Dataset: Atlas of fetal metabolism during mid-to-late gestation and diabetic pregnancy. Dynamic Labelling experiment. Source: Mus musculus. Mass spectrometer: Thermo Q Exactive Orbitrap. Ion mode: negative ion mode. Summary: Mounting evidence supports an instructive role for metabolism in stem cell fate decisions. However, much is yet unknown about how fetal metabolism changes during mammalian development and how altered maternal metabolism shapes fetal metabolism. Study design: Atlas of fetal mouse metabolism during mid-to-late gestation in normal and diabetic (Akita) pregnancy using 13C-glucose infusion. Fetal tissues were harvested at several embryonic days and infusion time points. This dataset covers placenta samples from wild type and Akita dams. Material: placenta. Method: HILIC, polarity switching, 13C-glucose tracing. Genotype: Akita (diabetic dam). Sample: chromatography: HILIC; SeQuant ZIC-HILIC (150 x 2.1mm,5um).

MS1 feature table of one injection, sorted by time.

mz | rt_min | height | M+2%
312.8897 | 8.83 | 4.0e4 | -
205.0510 | 8.83 | 3.6e4 | -
97.0279 | 8.83 | 3.5e4 | -
605.1907 | 8.83 | 3.4e4 | -
199.9677 | 8.83 | 3.3e4 | -
398.1282 | 8.83 | 2.9e4 | -
360.9689 | 8.83 | 2.8e4 | -
338.9870 | 8.83 | 2.3e4 | -
623.1176 | 8.83 | 2.1e4 | -
421.0734 | 8.83 | 2.0e4 | -
163.0605 | 8.83 | 1.7e4 | -
503.0765 | 8.83 | 1.7e4 | -
188.0548 | 8.83 | 1.6e4 | -
169.0854 | 8.83 | 1.2e4 | -
383.1177 | 8.88 | 1.7e5 | -
405.0994 | 8.88 | 1.4e5 | -
289.1141 | 8.88 | 1.4e5 | -
319.0421 | 8.88 | 1.1e5 | 19
425.1277 | 8.88 | 1.0e5 | -
221.0651 | 8.88 | 8.8e4 | -
152.9846 | 8.88 | 8.7e4 | -
143.0333 | 8.88 | 5.6e4 | -
443.1387 | 8.88 | 5.3e4 | -
271.1037 | 8.88 | 3.0e4 | -
171.9991 | 8.88 | 2.7e4 | -
263.0761 | 8.88 | 2.6e4 | -
358.1238 | 8.88 | 2.3e4 | -
295.9651 | 8.88 | 1.9e4 | -
645.0998 | 8.88 | 1.6e4 | -
426.0628 | 8.94 | 9.2e4 | -
262.9926 | 8.94 | 5.2e4 | -
706.9853 | 8.94 | 4.5e4 | -
535.0345 | 8.94 | 4.5e4 | -
593.0469 | 8.94 | 4.5e4 | -
322.0522 | 8.94 | 1.7e4 | -
145.0126 | 8.94 | 1.6e4 | -
331.0703 | 8.94 | 1.6e4 | -
340.8756 | 8.94 | 1.5e4 | -
587.0268 | 9.00 | 1.8e5 | 14
111.0184 | 9.00 | 1.1e5 | -
